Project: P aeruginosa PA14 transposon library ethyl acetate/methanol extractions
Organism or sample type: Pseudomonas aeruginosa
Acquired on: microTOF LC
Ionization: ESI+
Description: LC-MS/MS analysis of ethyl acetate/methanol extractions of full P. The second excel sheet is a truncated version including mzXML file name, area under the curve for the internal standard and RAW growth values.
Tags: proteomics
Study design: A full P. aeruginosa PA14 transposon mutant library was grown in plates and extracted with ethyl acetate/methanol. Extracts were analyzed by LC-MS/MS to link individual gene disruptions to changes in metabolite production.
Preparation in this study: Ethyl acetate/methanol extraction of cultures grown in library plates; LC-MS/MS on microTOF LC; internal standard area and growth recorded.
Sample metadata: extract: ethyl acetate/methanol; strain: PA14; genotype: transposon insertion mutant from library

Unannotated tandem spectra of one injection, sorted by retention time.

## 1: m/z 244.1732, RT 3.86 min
130.0667 36
158.0612 50
159.0680 999
160.0730 70
172.0751 447
173.0816 83
175.0651 21
184.0782 124
185.0812 43
186.0870 85
242.1491 77

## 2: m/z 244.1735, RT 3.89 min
130.0654 43
158.0594 23
159.0684 802
160.0720 86
172.0757 306
173.0807 32
184.0777 125
185.0845 44
186.0914 32
242.1536 70
244.1696 999

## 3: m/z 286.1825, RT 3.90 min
118.0649 140
130.0666 95
146.0570 89
156.0754 150
158.0610 270
159.0708 420
162.0596 86
172.0719 541
174.0604 86
175.0597 264
180.0822 111
183.0644 293
184.0733 200
185.0740 181
186.0521 175
187.0573 89
198.0918 544
199.0947 127
201.0826 204
202.1100 111
209.1016 86
211.0906 156
212.1102 130
228.1442 92
268.1724 102
270.1847 414
284.1659 162
286.1805 999

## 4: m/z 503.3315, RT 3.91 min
173.0863 64
242.1549 311
244.1725 999
245.1733 167
258.1454 64
260.1638 544
261.1633 139
282.1418 49
349.1920 61
367.8983 47
409.1560 64

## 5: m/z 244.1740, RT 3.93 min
130.0647 17
158.0604 11
159.0685 524
160.0719 60
168.0790 11
172.0754 192
173.0813 36
184.0765 57
185.0812 23
186.0897 17
242.1568 39
244.1710 999

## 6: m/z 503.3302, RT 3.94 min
130.0665 56
154.0751 37
155.0895 35
158.0644 47
159.0677 69
171.1462 56
172.0814 54
183.1573 54
229.1561 50
242.1498 102
244.1700 999
245.1806 100
246.1729 39
258.1563 50
259.1404 37
260.1643 556
261.1694 130
268.0816 82
346.9681 54
409.1630 149

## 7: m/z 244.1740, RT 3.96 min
158.0582 33
159.0682 999
160.0722 132
172.0755 281
173.0809 70
184.0751 39
186.0883 32
242.1537 28

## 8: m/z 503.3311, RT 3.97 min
146.0955 42
159.0678 44
163.0638 37
173.0947 39
244.1703 999
245.1727 256
258.1462 39
260.1637 800
261.1683 125
263.1474 37
273.1041 35
303.0065 37
305.0960 41
308.8708 39
409.1614 88
410.1889 66

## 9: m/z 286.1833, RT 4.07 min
146.0570 137
158.0629 166
159.0683 999
160.0765 118
162.0565 347
170.0557 155
171.0919 87
172.0724 284
174.0537 137
175.0642 238
176.0708 242
182.0924 96
183.0710 351
184.0757 393
185.0833 334
186.0924 153
188.0663 161
198.0925 460
199.0957 268
200.0757 96
200.0988 89
202.0829 183
210.0926 74
212.1070 144
214.1155 214
240.1373 268
268.1723 89
286.1804 593

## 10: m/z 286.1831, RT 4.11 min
116.0515 58
120.0472 79
146.0887 54
158.0658 58
159.0672 712
162.0551 387
166.0649 60
172.0740 308
173.0850 208
174.0581 61
175.0598 200
176.0662 135
177.0708 67
182.1861 55
183.0694 108
184.0771 501
185.0753 66
186.0801 209
188.0691 135
197.0740 55
198.0910 271
199.1017 106
212.1039 73
240.1406 153
270.1942 73
271.1908 55
284.2051 67
286.1790 999

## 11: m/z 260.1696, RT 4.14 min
130.0649 16
146.0605 47
147.0675 120
159.0676 26
162.0560 16
172.0766 15
175.0644 464
176.0674 61
188.0712 100
189.0771 25
258.1830 12
260.1667 999

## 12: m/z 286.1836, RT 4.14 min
129.0586 77
146.0596 97
158.0596 348
159.0666 990
160.0746 159
162.0546 434
172.0766 458
174.0552 164
175.0621 350
176.0661 77
183.0661 339
184.0759 726
185.0804 303
187.0812 89
188.0740 288
196.0758 153
198.0907 999
199.0877 115
200.0704 310
201.0763 86
212.1155 184
216.1036 202
219.8263 89
226.1242 244
240.1371 128
242.1518 91
270.1833 164
284.1972 135

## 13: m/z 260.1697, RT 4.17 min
146.0613 110
147.0684 234
159.0680 47
162.0541 26
175.0631 999
176.0663 151
188.0707 175
189.0759 67
258.1730 25

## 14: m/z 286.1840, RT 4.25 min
130.0680 71
146.0624 46
156.0833 37
158.0582 171
159.0676 618
160.0709 73
162.0529 173
171.0688 49
172.0761 142
173.0809 31
174.0488 41
175.0606 165
176.0688 109
183.0665 99
184.0761 342
185.0850 152
186.0888 221
188.0718 56
198.0913 500
199.0975 89
200.0674 49
201.0768 56
202.0837 83
210.0858 33
212.1047 72
226.1235 105
240.1369 71
286.1797 999

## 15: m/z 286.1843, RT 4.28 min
130.0682 84
144.0418 65
145.0496 77
146.0575 72
156.0806 111
158.0617 296
159.0687 999
160.0701 107
162.0551 423
168.0819 64
172.0756 366
174.0570 122
175.0640 491
176.0706 104
183.0693 462
184.0752 779
185.0801 271
186.0852 235
188.0718 178
198.0897 805
199.1002 116
200.0776 131
201.0746 91
202.0862 88
212.1102 142
226.1252 145
240.1384 170
270.1860 84

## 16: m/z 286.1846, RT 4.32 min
144.0464 64
145.0522 61
147.0658 48
154.0670 43
158.0586 243
159.0686 999
160.0766 88
162.0554 269
163.0577 50
168.0828 66
172.0764 317
174.0508 88
175.0611 288
176.0721 64
183.0675 197
184.0756 411
185.0801 124
186.0833 135
188.0674 111
189.0715 45
196.0745 48
198.0917 659
199.1001 55
200.0757 72
212.1086 114
214.1230 58
226.1222 82
240.1379 116

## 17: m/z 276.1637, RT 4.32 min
94.0655 34
130.0664 34
146.0588 192
147.0667 193
158.0608 85
159.0669 398
160.0700 133
161.0750 36
162.0527 116
163.0554 62
172.0762 100
173.0827 48
175.0645 999
176.0676 100
177.0713 36
186.0875 150
187.0923 39
188.0700 52
189.0729 42
200.1045 54
202.0889 134
214.1168 36
215.1446 33
230.1147 62
254.0452 33
273.1964 124
274.1811 980
276.1608 294

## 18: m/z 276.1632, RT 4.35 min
118.0647 53
144.0440 36
146.0598 38
147.0617 129
158.0534 49
159.0677 543
160.0697 95
162.0550 143
172.0824 128
173.0800 90
174.0516 42
175.0611 936
176.0663 275
177.0666 35
178.0434 48
183.1484 42
186.0886 154
187.0958 104
188.0735 201
190.0703 45
198.0883 60
200.0759 38
202.0911 77
219.9770 42
230.0797 45
273.2070 234
274.1837 999
276.1598 239

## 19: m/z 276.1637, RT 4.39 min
91.0610 25
128.0609 29
130.9987 26
146.0668 53
147.0679 82
148.0744 42
158.0085 37
159.0669 97
160.0741 34
161.0758 23
172.0731 46
173.0796 47
174.0512 92
175.0633 801
176.0635 55
177.0716 39
178.0437 41
186.0906 61
188.0699 150
189.0790 34
191.0562 24
202.0868 75
203.0899 52
212.0987 37
228.1058 29
273.2008 194
274.1835 999
276.1647 97

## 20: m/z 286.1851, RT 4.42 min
132.0455 56
145.0534 42
146.0580 90
156.0827 77
158.0596 235
159.0676 999
160.0738 126
162.0538 207
163.0542 40
172.0757 353
173.0855 68
174.0558 55
175.0621 239
176.0708 87
183.0686 216
184.0755 639
185.0795 190
186.0818 157
188.0692 90
198.0913 651
199.0950 183
200.1035 78
212.1057 157
214.1201 45
226.1233 80
240.1362 110
268.1711 45
284.1992 58

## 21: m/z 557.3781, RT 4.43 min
198.0974 47
236.0774 58
244.1267 54
270.1840 999
271.1858 377
272.1989 484
273.1965 202
284.2223 41
286.1786 773
286.7578 30
287.1802 254
288.1982 226
289.1892 62
292.1537 52
337.8973 43
360.3929 43
368.9866 84
371.2184 52
391.1532 47
449.2498 60
464.1653 50

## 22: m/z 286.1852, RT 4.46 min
132.0457 34
146.0609 42
147.0668 42
156.0801 50
158.0607 172
159.0682 999
160.0729 93
162.0553 301
172.0754 318
173.0790 80
174.0542 74
175.0609 164
176.0704 61
183.0672 184
184.0759 584
185.0831 162
186.0844 205
188.0711 101
196.0724 35
197.0829 37
198.0908 616
199.0957 169
202.0879 46
212.1039 112
226.1227 65
240.1376 123
270.1844 39
284.2012 35

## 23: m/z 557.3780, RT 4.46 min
184.0640 39
185.0858 31
186.0583 57
196.0929 44
200.0760 32
217.1407 47
219.1647 34
223.0793 50
246.1126 57
263.1573 32
270.1858 999
271.1904 224
272.1980 802
273.1985 42
284.2022 50
286.1807 591
287.1806 148
288.1905 203
296.1878 49
299.2122 37
326.2130 39
360.2115 44
361.2526 39
365.0911 55
388.9125 50
413.1886 34
429.2262 34
457.7061 37

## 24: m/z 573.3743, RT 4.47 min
70.0707 52
159.0675 51
162.0617 67
184.0640 38
212.1076 31
226.1265 37
240.1494 41
272.1985 49
273.1247 32
283.2024 47
284.2008 34
286.1796 999
286.9908 29
287.1829 368
288.1940 368
289.2045 40
300.1943 49
344.0767 34
411.2074 44

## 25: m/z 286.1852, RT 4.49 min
130.0652 50
145.0498 52
146.0578 55
156.0798 67
158.0614 187
159.0682 999
160.0717 105
162.0551 230
171.0661 38
172.0764 232
173.0792 46
174.0560 64
175.0636 191
176.0694 81
183.0679 140
184.0759 508
185.0820 130
186.0856 186
188.0701 54
196.0771 35
198.0913 584
199.0964 104
200.1016 44
212.1076 58
226.1211 73
240.1371 61
268.1694 43
284.2020 67

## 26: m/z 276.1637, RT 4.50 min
101.9514 28
130.0667 58
132.0807 38
146.0587 92
147.0670 72
159.0742 193
160.0737 274
161.0769 119
162.0669 40
172.0816 51
173.0770 201
174.0556 165
175.0627 786
176.0733 75
188.0730 302
202.0833 72
248.1774 28
272.1886 34
273.2055 775
273.8422 33
274.1878 999

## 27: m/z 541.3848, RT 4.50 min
177.1010 22
186.0848 33
191.0651 22
247.0941 24
270.1847 999
271.1907 291
272.2006 586
273.2038 100
280.9976 26
288.2346 30
297.1656 26
316.2067 23
340.9514 24
423.8430 21
489.1297 24

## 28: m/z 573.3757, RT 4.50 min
159.0840 49
160.0744 65
162.0562 47
172.0983 52
184.0730 60
186.0413 45
195.1128 58
199.0769 47
229.1489 60
230.1707 45
256.2042 78
270.1784 52
272.1967 63
286.1790 999
286.6848 29
286.8618 47
287.1864 271
288.1951 370
289.1909 112
300.1979 112
302.1750 47
342.1883 43
400.9469 43

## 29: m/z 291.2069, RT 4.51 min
120.0470 21
130.0704 24
144.0701 29
146.0613 26
158.0578 31
159.0687 532
160.0694 191
162.0549 102
163.0601 58
172.0732 96
173.0813 77
175.0637 83
176.0659 97
177.0704 36
186.0923 69
187.0940 110
188.0685 30
191.0827 33
200.1058 56
228.1405 32
270.1872 22
271.1848 56
288.1965 679
289.1996 999

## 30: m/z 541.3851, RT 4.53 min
185.0863 21
270.1852 999
271.1877 246
272.2014 675
273.2023 74

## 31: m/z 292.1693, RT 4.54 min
144.0459 62
159.0688 237
160.0739 438
161.0714 64
162.0563 124
163.0529 67
172.0710 113
173.0835 75
174.0789 90
175.0724 85
176.0847 75
179.0830 67
185.0950 64
186.9118 64
187.0930 252
189.0769 126
189.9567 67
190.0797 67
193.0262 64
203.1537 75
218.1036 82
219.1771 214
220.1785 229
256.8372 85
271.1801 162
272.1888 77
289.1963 999
290.1997 971

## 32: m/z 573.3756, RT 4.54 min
146.0648 66
159.0680 63
162.0482 92
175.0627 92
211.1068 72
217.1037 75
228.1060 83
261.1559 92
270.1773 60
272.1888 81
273.8950 72
282.1743 69
284.2016 78
285.2018 92
286.1809 784
287.1852 304
288.1961 999
289.1970 337
299.2195 51
302.1863 81
306.0211 69
388.8256 60
447.0920 63
496.2181 78
537.3623 83

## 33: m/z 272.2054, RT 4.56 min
158.0611 10
159.0689 446
160.0721 43
168.0816 38
172.0767 186
173.0813 39
184.0771 234
185.0828 116
186.0893 47
187.0918 9
198.0909 24
270.1871 316
272.2026 999

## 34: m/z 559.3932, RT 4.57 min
133.0717 26
159.0701 41
229.1375 26
264.1313 28
270.1841 913
271.1853 174
272.1999 999
273.0710 29
273.1995 111
274.1794 34
286.1771 48
287.9862 29
288.1964 682
289.1966 170
290.1992 80
293.1581 32
359.1975 21
366.7997 22

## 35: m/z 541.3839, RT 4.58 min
173.0783 31
184.0782 26
201.1331 28
242.1598 21
259.1720 22
269.1353 21
269.2586 35
270.1853 999
271.1947 134
272.2000 652
273.1947 77
313.2333 27
329.2029 30
357.2310 22
364.6786 29
419.1719 23
442.2002 22
538.3979 23

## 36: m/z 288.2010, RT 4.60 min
144.0440 14
146.0603 16
147.0691 22
158.0611 46
159.0686 648
160.0710 45
162.0553 147
163.0574 15
172.0757 130
173.0817 31
175.0638 104
176.0690 30
184.0740 13
186.0907 162
187.0941 35
188.0717 38
200.1044 17
214.1215 19
270.1861 34
286.1834 48
288.1972 999

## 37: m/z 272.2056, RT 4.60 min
158.0602 22
159.0686 320
160.0712 36
168.0813 11
172.0765 138
173.0818 38
174.0836 8
175.0612 8
183.0663 7
184.0762 164
185.0833 87
186.0905 39
187.0925 7
198.0912 15
270.1859 224
272.2021 999

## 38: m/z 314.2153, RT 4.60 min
116.0515 69
146.0596 75
147.0615 116
158.0608 65
159.0686 535
160.0735 253
162.0576 143
172.0760 490
173.0756 57
174.0581 128
175.0618 181
176.0682 167
184.0770 306
186.0937 154
188.0708 115
189.0793 56
194.0993 51
196.0715 102
200.0988 58
202.0873 126
210.0915 112
211.0884 59
216.1001 63
217.1132 52
226.1202 56
296.1994 112
297.2209 52
314.2113 999

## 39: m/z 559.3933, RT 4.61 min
141.1007 44
159.0601 46
218.1194 66
227.1253 52
239.1339 52
270.1863 519
271.1885 193
272.2022 999
273.2061 68
274.2168 35
276.1573 61
277.0797 50
286.1932 101
288.1951 749
289.1992 188
338.1095 35
360.1949 42
360.8663 40
363.7539 75
367.2879 48
375.1971 42
383.0033 48
479.2563 39
484.0966 53

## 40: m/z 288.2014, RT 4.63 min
116.0520 22
130.0677 23
144.0433 24
146.0629 21
147.0683 36
158.0599 111
159.0690 999
160.0718 73
162.0549 236
172.0762 244
173.0813 39
175.0629 201
176.0680 65
186.0907 306
187.0945 49
188.0721 53
198.0889 20
200.1030 35
214.1211 27
270.1872 60
286.1806 92

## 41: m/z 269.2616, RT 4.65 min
99.0507 28
132.0809 32
159.0686 563
160.0651 65
168.0817 207
170.0643 37
172.0771 221
173.0904 31
176.0594 41
177.0419 38
182.2187 39
184.0771 999
185.0818 683
186.0902 205
198.0891 173
199.0986 49
202.0470 31
211.1254 28
212.1176 35
213.1679 34

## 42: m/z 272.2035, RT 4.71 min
84.0843 21
133.0497 17
145.0540 17
147.0760 27
159.0685 523
160.0726 37
162.0566 22
168.0765 65
172.0772 169
173.0888 34
177.0336 27
184.0749 280
185.0811 138
185.1459 34
186.0911 112
187.0927 42
188.0695 26
198.0921 83
202.0925 16
213.1124 17
214.0905 16
222.9280 22
229.9875 22
242.1401 37
244.1677 28
253.1735 21
270.1860 587
272.2025 999

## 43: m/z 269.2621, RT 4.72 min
96.0669 64
156.0839 77
158.0570 53
159.0706 371
160.0782 96
168.0872 56
172.0766 358
176.0850 72
182.1071 171
184.0752 999
185.0870 529
186.0895 280
198.0927 128
200.1040 85

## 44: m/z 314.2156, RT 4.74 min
146.0580 106
158.0604 110
159.0673 718
160.0702 81
162.0559 183
172.0763 399
173.0776 72
174.0552 43
175.0631 222
176.0692 90
183.0621 38
184.0770 248
185.0796 161
186.0923 59
188.0694 103
189.0753 35
196.0764 38
198.0916 116
199.0939 47
202.0849 67
212.1087 86
213.1057 42
216.1016 86
226.1247 37
230.1190 49
296.1988 135
312.1969 70
314.2130 999

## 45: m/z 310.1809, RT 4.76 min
130.0886 104
146.0592 62
154.0675 58
156.0776 113
159.0688 312
160.0664 56
161.0437 53
162.0542 102
171.0662 54
172.0769 100
174.0522 53
183.0628 58
184.0758 999
185.0842 233
186.0568 54
188.0769 53
196.0769 154
198.0932 89
202.0831 73
210.0937 76
212.0989 58
223.0800 60
225.1176 64
226.1217 76
228.0868 56
230.1128 53
238.1239 100
282.1851 54

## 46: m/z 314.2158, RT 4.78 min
130.0657 32
146.0596 55
156.0757 29
158.0618 105
159.0681 577
160.0748 84
162.0556 97
172.0755 319
173.0794 60
174.0600 53
175.0624 173
176.0689 66
183.0672 40
184.0761 263
185.0804 90
186.0874 66
188.0693 68
196.0735 58
198.0887 102
200.1025 28
210.0907 84
212.1064 33
216.1009 83
226.1194 38
230.1192 37
296.2027 71
312.2004 65
314.2120 999

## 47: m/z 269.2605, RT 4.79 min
98.9810 140
159.0682 999
168.0835 92
170.0560 158
172.0793 184
173.0824 123
179.0661 105
181.0332 153
183.0715 101
184.0772 771
185.0840 767
186.0933 241
198.0951 263
200.1127 118
212.1176 92
214.1182 96
258.0545 101

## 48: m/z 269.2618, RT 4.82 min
145.0576 100
159.0664 276
160.0665 135
162.0484 105
168.0965 171
172.0761 381
173.0783 181
176.0003 166
184.0781 999
185.0859 638
186.0868 256
187.0951 166
198.0876 135
222.0056 186
267.2794 156

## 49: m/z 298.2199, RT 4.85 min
92.0553 18
105.0379 18
129.0663 18
130.0634 19
131.0719 17
133.0348 21
145.0575 20
146.0572 65
154.9470 21
159.0677 564
160.0766 49
172.0760 335
173.0863 53
174.0916 35
175.0544 22
183.0714 41
184.0732 175
185.0825 95
186.0917 57
197.0856 25
198.0924 67
199.0975 46
200.1123 36
210.0955 35
236.7349 20
242.1556 20
296.1985 98
298.2164 999

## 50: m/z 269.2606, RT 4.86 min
84.0901 303
85.0454 144
116.0515 144
156.0677 280
157.0886 189
159.0731 878
169.0931 212
172.0752 583
184.0781 636
185.0836 999
186.0923 583
187.0950 235
188.0727 144
199.1041 174
201.0877 220

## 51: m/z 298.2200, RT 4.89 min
91.0552 17
145.0501 43
146.0582 14
158.0595 22
159.0684 473
160.0655 68
161.0381 22
163.0562 21
168.0769 66
172.0775 231
173.0818 73
174.0901 20
183.0659 38
184.0768 163
185.0836 127
186.0908 73
188.0724 19
196.0760 23
198.0911 58
199.0982 21
200.1040 19
202.0744 21
210.0980 19
211.0903 15
211.1813 20
211.2461 22
296.1995 52
298.2168 999
